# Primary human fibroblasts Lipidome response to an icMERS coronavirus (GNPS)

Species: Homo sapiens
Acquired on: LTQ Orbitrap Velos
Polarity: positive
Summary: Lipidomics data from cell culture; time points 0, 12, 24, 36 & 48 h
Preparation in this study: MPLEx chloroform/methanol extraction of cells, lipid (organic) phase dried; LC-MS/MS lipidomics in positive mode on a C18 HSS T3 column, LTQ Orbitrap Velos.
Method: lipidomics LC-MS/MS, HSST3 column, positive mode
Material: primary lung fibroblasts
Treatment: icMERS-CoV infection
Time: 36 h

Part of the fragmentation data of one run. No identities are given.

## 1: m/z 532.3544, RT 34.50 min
m/z 420.418; i 190
m/z 447.321; i 183
m/z 472.459; i 233
m/z 473.307; i 361
m/z 475.283; i 273
m/z 476.409; i 798
m/z 496.681; i 210
m/z 497.318; i 243
m/z 514.460; i 982
m/z 515.417; i 1000

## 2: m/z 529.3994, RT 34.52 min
m/z 211.051; i 93
m/z 267.114; i 204
m/z 361.156; i 78
m/z 417.218; i 975
m/z 473.280; i 1000

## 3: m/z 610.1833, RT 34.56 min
m/z 149.044; i 173
m/z 221.083; i 256
m/z 239.094; i 161
m/z 281.050; i 126
m/z 285.009; i 268
m/z 299.061; i 219
m/z 355.069; i 1000
m/z 400.983; i 108
m/z 415.035; i 107
m/z 418.994; i 74

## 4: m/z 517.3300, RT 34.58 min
m/z 227.200; i 43
m/z 347.140; i 38
m/z 348.143; i 117
m/z 349.146; i 132
m/z 403.202; i 93
m/z 404.206; i 577
m/z 405.209; i 1000
m/z 460.268; i 159
m/z 461.272; i 638
m/z 517.335; i 111

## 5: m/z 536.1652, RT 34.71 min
m/z 149.045; i 489
m/z 167.055; i 133
m/z 221.084; i 99
m/z 223.063; i 99
m/z 281.051; i 583
m/z 299.061; i 1000
m/z 341.017; i 91
m/z 344.976; i 192
m/z 359.028; i 148
m/z 415.036; i 448

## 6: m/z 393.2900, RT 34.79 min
m/z 113.054; i 300
m/z 114.073; i 174
m/z 149.016; i 593
m/z 150.027; i 528
m/z 151.048; i 379
m/z 262.212; i 189
m/z 263.240; i 203
m/z 280.184; i 662
m/z 281.172; i 1000
m/z 335.337; i 599

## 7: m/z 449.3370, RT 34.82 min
m/z 123.084; i 63
m/z 373.324; i 65
m/z 375.202; i 71
m/z 389.281; i 316
m/z 391.430; i 121
m/z 393.318; i 55
m/z 413.501; i 115
m/z 431.500; i 1000
m/z 432.281; i 105
m/z 432.950; i 88

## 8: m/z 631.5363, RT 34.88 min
m/z 364.351; i 46
m/z 476.575; i 175
m/z 477.565; i 36
m/z 502.549; i 24
m/z 518.589; i 89
m/z 519.519; i 1000
m/z 520.545; i 44
m/z 613.563; i 51

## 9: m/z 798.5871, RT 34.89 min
m/z 106.889; i 77
m/z 120.966; i 115
m/z 182.838; i 63
m/z 184.073; i 785
m/z 207.997; i 1000
m/z 431.712; i 67
m/z 542.708; i 71
m/z 591.534; i 172
m/z 669.959; i 71
m/z 743.411; i 61

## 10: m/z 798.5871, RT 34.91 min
m/z 207.956; i 376
m/z 591.709; i 365
m/z 613.615; i 204
m/z 711.566; i 375
m/z 713.813; i 155
m/z 739.396; i 1000
m/z 740.480; i 232
m/z 741.511; i 147
m/z 754.555; i 148
m/z 780.609; i 765

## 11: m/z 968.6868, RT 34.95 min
m/z 227.190; i 1000
m/z 227.991; i 44
m/z 271.279; i 22
m/z 359.378; i 37
m/z 487.450; i 53
m/z 531.476; i 42
m/z 594.278; i 194
m/z 595.328; i 31
m/z 769.655; i 21
m/z 951.679; i 199

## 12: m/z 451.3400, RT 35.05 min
m/z 329.222; i 36
m/z 391.368; i 134
m/z 392.366; i 154
m/z 393.398; i 35
m/z 395.317; i 45
m/z 415.382; i 69
m/z 419.452; i 50
m/z 421.672; i 33
m/z 433.434; i 1000
m/z 434.374; i 64

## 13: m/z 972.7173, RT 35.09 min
m/z 227.117; i 1000
m/z 228.007; i 66
m/z 255.189; i 28
m/z 271.121; i 70
m/z 315.295; i 44
m/z 359.280; i 98
m/z 403.238; i 21
m/z 887.523; i 21
m/z 955.604; i 130

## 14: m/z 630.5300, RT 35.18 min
m/z 363.329; i 25
m/z 475.484; i 68
m/z 476.487; i 117
m/z 518.481; i 1000
m/z 519.433; i 54
m/z 612.529; i 35
m/z 615.684; i 25

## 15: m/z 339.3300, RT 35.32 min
m/z 227.130; i 129
m/z 241.205; i 88
m/z 255.203; i 110
m/z 269.219; i 80
m/z 283.224; i 155
m/z 293.269; i 58
m/z 303.265; i 187
m/z 307.271; i 119
m/z 321.278; i 1000
m/z 322.297; i 94

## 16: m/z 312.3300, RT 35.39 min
m/z 311.315; i 104
m/z 312.220; i 7
m/z 312.253; i 12
m/z 312.284; i 16
m/z 312.325; i 1000
m/z 312.361; i 228

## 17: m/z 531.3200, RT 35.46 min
m/z 209.128; i 84
m/z 292.202; i 1000
m/z 293.205; i 162
m/z 363.166; i 190
m/z 419.197; i 701
m/z 447.354; i 54
m/z 456.357; i 101
m/z 475.259; i 253
m/z 512.420; i 296
m/z 513.423; i 121

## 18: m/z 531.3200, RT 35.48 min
m/z 419.236; i 85
m/z 475.310; i 1000
m/z 513.493; i 38

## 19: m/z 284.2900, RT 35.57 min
m/z 125.077; i 73
m/z 177.126; i 107
m/z 207.212; i 80
m/z 223.077; i 219
m/z 239.294; i 90
m/z 240.140; i 70
m/z 249.299; i 148
m/z 252.245; i 112
m/z 266.331; i 1000
m/z 267.265; i 469

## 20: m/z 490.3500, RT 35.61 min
m/z 273.133; i 238
m/z 329.282; i 86
m/z 406.436; i 59
m/z 431.441; i 35
m/z 433.340; i 44
m/z 434.342; i 83
m/z 454.524; i 37
m/z 455.342; i 145
m/z 472.413; i 231
m/z 473.366; i 1000

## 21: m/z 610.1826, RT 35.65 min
m/z 149.045; i 163
m/z 221.084; i 245
m/z 239.094; i 151
m/z 281.051; i 125
m/z 285.009; i 260
m/z 299.061; i 208
m/z 355.069; i 1000
m/z 400.984; i 107
m/z 415.036; i 103
m/z 418.994; i 66

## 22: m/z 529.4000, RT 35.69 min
m/z 292.214; i 339
m/z 441.422; i 91
m/z 447.506; i 92
m/z 455.439; i 84
m/z 469.459; i 121
m/z 471.482; i 106
m/z 473.323; i 616
m/z 493.445; i 128
m/z 511.376; i 588
m/z 512.503; i 1000

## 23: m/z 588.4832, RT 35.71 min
m/z 476.456; i 106
m/z 528.544; i 133
m/z 530.455; i 613
m/z 531.490; i 127
m/z 544.380; i 106
m/z 553.413; i 172
m/z 556.257; i 118
m/z 570.476; i 1000
m/z 571.491; i 764
m/z 580.075; i 324

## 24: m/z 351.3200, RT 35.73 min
m/z 151.156; i 69
m/z 207.227; i 88
m/z 239.253; i 64
m/z 249.271; i 81
m/z 253.283; i 66
m/z 267.242; i 113
m/z 305.378; i 167
m/z 315.306; i 102
m/z 321.371; i 202
m/z 333.347; i 1000

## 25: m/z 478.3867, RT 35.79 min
m/z 365.391; i 98
m/z 391.357; i 67
m/z 418.482; i 121
m/z 419.350; i 96
m/z 420.183; i 70
m/z 442.470; i 93
m/z 443.281; i 111
m/z 446.443; i 79
m/z 460.494; i 1000
m/z 461.414; i 543

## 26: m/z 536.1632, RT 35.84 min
m/z 149.045; i 494
m/z 167.055; i 153
m/z 221.084; i 102
m/z 223.063; i 101
m/z 281.051; i 600
m/z 299.061; i 1000
m/z 341.017; i 81
m/z 344.976; i 204
m/z 359.028; i 150
m/z 415.036; i 446

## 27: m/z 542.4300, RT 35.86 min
m/z 123.116; i 565
m/z 124.120; i 345
m/z 125.123; i 61
m/z 283.262; i 114
m/z 284.266; i 162
m/z 285.269; i 134
m/z 340.320; i 486
m/z 341.323; i 948
m/z 342.326; i 1000
m/z 542.429; i 354

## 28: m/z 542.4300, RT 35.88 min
m/z 283.352; i 28
m/z 284.286; i 45
m/z 285.241; i 37
m/z 301.313; i 40
m/z 340.351; i 501
m/z 341.367; i 1000
m/z 342.367; i 679
m/z 423.511; i 31
m/z 424.406; i 30
m/z 524.587; i 38

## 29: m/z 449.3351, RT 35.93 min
m/z 375.405; i 92
m/z 376.373; i 66
m/z 389.341; i 282
m/z 393.371; i 99
m/z 413.341; i 112
m/z 417.449; i 92
m/z 430.842; i 92
m/z 431.457; i 1000
m/z 432.433; i 68
m/z 433.224; i 76

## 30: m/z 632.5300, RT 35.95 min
m/z 364.417; i 26
m/z 476.453; i 59
m/z 477.457; i 123
m/z 478.517; i 85
m/z 518.459; i 81
m/z 519.457; i 547
m/z 520.452; i 1000
m/z 560.640; i 20
m/z 614.475; i 21
m/z 617.572; i 24

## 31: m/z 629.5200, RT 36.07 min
m/z 364.374; i 40
m/z 431.391; i 176
m/z 461.357; i 53
m/z 475.496; i 116
m/z 476.484; i 103
m/z 487.434; i 67
m/z 517.463; i 1000
m/z 518.466; i 402
m/z 543.495; i 168
m/z 611.560; i 41

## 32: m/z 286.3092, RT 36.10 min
m/z 177.077; i 73
m/z 186.995; i 9
m/z 226.143; i 10
m/z 227.027; i 13
m/z 240.299; i 10
m/z 241.770; i 14
m/z 244.286; i 22
m/z 268.312; i 264
m/z 269.236; i 140
m/z 286.309; i 1000

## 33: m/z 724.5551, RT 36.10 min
m/z 184.074; i 117
m/z 199.169; i 135
m/z 214.047; i 73
m/z 227.200; i 88
m/z 297.027; i 66
m/z 463.422; i 70
m/z 518.405; i 157
m/z 554.295; i 68
m/z 630.528; i 1000
m/z 724.561; i 81

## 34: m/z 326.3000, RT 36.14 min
m/z 97.036; i 31
m/z 111.153; i 34
m/z 125.167; i 26
m/z 139.131; i 21
m/z 179.181; i 22
m/z 249.298; i 65
m/z 267.285; i 1000
m/z 290.300; i 76
m/z 308.286; i 167
m/z 309.329; i 40

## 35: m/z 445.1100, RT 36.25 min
m/z 341.110; i 40
m/z 385.434; i 27
m/z 387.321; i 29
m/z 389.371; i 38
m/z 427.423; i 176
m/z 429.122; i 1000

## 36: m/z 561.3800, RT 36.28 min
m/z 462.503; i 105
m/z 473.548; i 60
m/z 501.403; i 270
m/z 502.438; i 175
m/z 503.467; i 216
m/z 525.441; i 157
m/z 529.561; i 152
m/z 542.541; i 112
m/z 543.531; i 1000
m/z 544.543; i 198

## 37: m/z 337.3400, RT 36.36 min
m/z 109.125; i 96
m/z 151.098; i 132
m/z 165.188; i 72
m/z 179.199; i 74
m/z 239.223; i 81
m/z 291.336; i 76
m/z 301.310; i 142
m/z 302.289; i 141
m/z 319.320; i 1000
m/z 320.311; i 468

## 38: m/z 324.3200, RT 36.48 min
m/z 184.079; i 44
m/z 198.237; i 56
m/z 212.221; i 80
m/z 226.287; i 69
m/z 240.273; i 74
m/z 254.302; i 62
m/z 289.290; i 530
m/z 306.313; i 90
m/z 307.322; i 1000
m/z 307.936; i 49

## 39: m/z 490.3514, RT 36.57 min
m/z 151.185; i 60
m/z 329.295; i 159
m/z 378.410; i 41
m/z 430.491; i 34
m/z 431.474; i 23
m/z 434.447; i 38
m/z 454.770; i 73
m/z 455.421; i 168
m/z 472.445; i 226
m/z 473.399; i 1000

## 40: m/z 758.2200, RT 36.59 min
m/z 149.044; i 174
m/z 184.073; i 1000
m/z 221.083; i 131
m/z 281.051; i 236
m/z 299.061; i 397
m/z 341.017; i 134
m/z 355.069; i 189
m/z 359.027; i 261
m/z 415.035; i 229
m/z 429.088; i 130

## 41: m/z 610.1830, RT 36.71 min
m/z 149.045; i 171
m/z 221.084; i 240
m/z 239.094; i 153
m/z 281.051; i 118
m/z 285.009; i 266
m/z 299.061; i 210
m/z 355.069; i 1000
m/z 400.984; i 109
m/z 415.036; i 93
m/z 418.995; i 68

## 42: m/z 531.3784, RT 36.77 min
m/z 419.255; i 76
m/z 433.324; i 22
m/z 473.468; i 30
m/z 475.278; i 1000
m/z 476.116; i 46
m/z 489.412; i 38
m/z 496.356; i 30
m/z 499.502; i 27
m/z 513.492; i 289
m/z 514.460; i 63

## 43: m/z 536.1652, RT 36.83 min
m/z 149.044; i 506
m/z 167.055; i 152
m/z 221.083; i 96
m/z 223.063; i 101
m/z 281.050; i 595
m/z 299.061; i 1000
m/z 341.017; i 89
m/z 344.975; i 201
m/z 359.028; i 154
m/z 415.035; i 458

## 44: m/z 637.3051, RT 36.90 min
m/z 199.188; i 95
m/z 200.105; i 50
m/z 227.183; i 147
m/z 228.175; i 72
m/z 525.332; i 46
m/z 579.635; i 51
m/z 581.286; i 1000
m/z 619.511; i 139
m/z 620.768; i 67
m/z 629.023; i 33

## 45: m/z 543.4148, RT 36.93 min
m/z 225.066; i 208
m/z 281.129; i 357
m/z 291.113; i 59
m/z 341.323; i 35
m/z 347.176; i 164
m/z 375.171; i 171
m/z 389.339; i 30
m/z 431.233; i 1000
m/z 431.339; i 53
m/z 487.296; i 521

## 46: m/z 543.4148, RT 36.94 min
m/z 281.279; i 42
m/z 431.352; i 129
m/z 483.392; i 54
m/z 485.346; i 40
m/z 487.337; i 1000
m/z 488.432; i 42
m/z 500.498; i 55
m/z 508.460; i 33
m/z 525.453; i 197
m/z 526.371; i 133

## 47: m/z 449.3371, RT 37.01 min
m/z 319.279; i 31
m/z 347.365; i 42
m/z 349.424; i 64
m/z 389.478; i 170
m/z 393.376; i 49
m/z 403.447; i 41
m/z 419.503; i 60
m/z 431.458; i 1000
m/z 432.393; i 106
m/z 433.194; i 47

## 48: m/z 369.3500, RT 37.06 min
m/z 135.067; i 278
m/z 161.118; i 324
m/z 189.132; i 278
m/z 233.213; i 396
m/z 243.172; i 532
m/z 257.223; i 291
m/z 259.216; i 371
m/z 287.224; i 392
m/z 310.292; i 291
m/z 369.355; i 1000

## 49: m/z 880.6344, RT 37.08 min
m/z 227.185; i 1000
m/z 487.386; i 50
m/z 531.355; i 28
m/z 862.776; i 30
m/z 863.733; i 207

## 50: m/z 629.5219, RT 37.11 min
m/z 363.274; i 17
m/z 431.336; i 185
m/z 461.334; i 26
m/z 475.398; i 75
m/z 487.398; i 26
m/z 517.396; i 358
m/z 543.460; i 73
m/z 557.475; i 9
m/z 614.497; i 17
m/z 629.520; i 1000

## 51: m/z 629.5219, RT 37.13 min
m/z 364.352; i 34
m/z 431.451; i 199
m/z 461.424; i 49
m/z 475.487; i 60
m/z 487.485; i 80
m/z 517.482; i 1000
m/z 518.380; i 25
m/z 543.526; i 159

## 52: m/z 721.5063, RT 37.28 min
m/z 118.012; i 42
m/z 133.084; i 46
m/z 184.073; i 1000
m/z 185.077; i 74
m/z 205.081; i 51
m/z 363.272; i 42
m/z 425.451; i 43
m/z 451.021; i 40
m/z 458.036; i 40
m/z 551.329; i 71

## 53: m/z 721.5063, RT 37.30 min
m/z 184.060; i 151
m/z 571.484; i 1000
m/z 597.686; i 184
m/z 606.698; i 297
m/z 623.576; i 161
m/z 663.632; i 378
m/z 689.514; i 213
m/z 702.768; i 161
m/z 703.628; i 832
m/z 704.671; i 279

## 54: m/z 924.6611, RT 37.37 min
m/z 111.044; i 24
m/z 171.137; i 146
m/z 199.169; i 38
m/z 227.200; i 1000
m/z 255.231; i 42
m/z 283.262; i 147

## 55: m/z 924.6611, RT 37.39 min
m/z 199.124; i 25
m/z 227.106; i 1000
m/z 227.837; i 30
m/z 255.258; i 81
m/z 283.301; i 372
m/z 665.776; i 21
m/z 907.083; i 77
m/z 907.812; i 190

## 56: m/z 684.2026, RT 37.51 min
m/z 149.044; i 303
m/z 221.084; i 287
m/z 225.042; i 282
m/z 239.094; i 208
m/z 285.009; i 232
m/z 299.061; i 173
m/z 341.017; i 494
m/z 355.069; i 536
m/z 359.028; i 1000
m/z 429.088; i 237

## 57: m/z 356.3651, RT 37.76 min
m/z 268.080; i 74
m/z 269.028; i 92
m/z 310.318; i 123
m/z 311.329; i 57
m/z 312.328; i 55
m/z 314.302; i 48
m/z 320.374; i 48
m/z 321.271; i 58
m/z 338.355; i 1000
m/z 339.343; i 489

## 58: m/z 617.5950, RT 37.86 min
m/z 227.197; i 915
m/z 255.293; i 1000
m/z 256.269; i 157
m/z 320.327; i 409
m/z 362.911; i 136
m/z 557.446; i 139
m/z 559.543; i 149
m/z 599.628; i 519
m/z 600.616; i 148
m/z 609.102; i 154

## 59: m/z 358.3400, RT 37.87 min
m/z 296.330; i 1000
m/z 298.309; i 23
m/z 340.357; i 73

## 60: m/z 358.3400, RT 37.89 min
m/z 296.356; i 409
m/z 298.357; i 1000
m/z 299.148; i 38
m/z 340.383; i 779
m/z 341.353; i 137
m/z 358.344; i 246
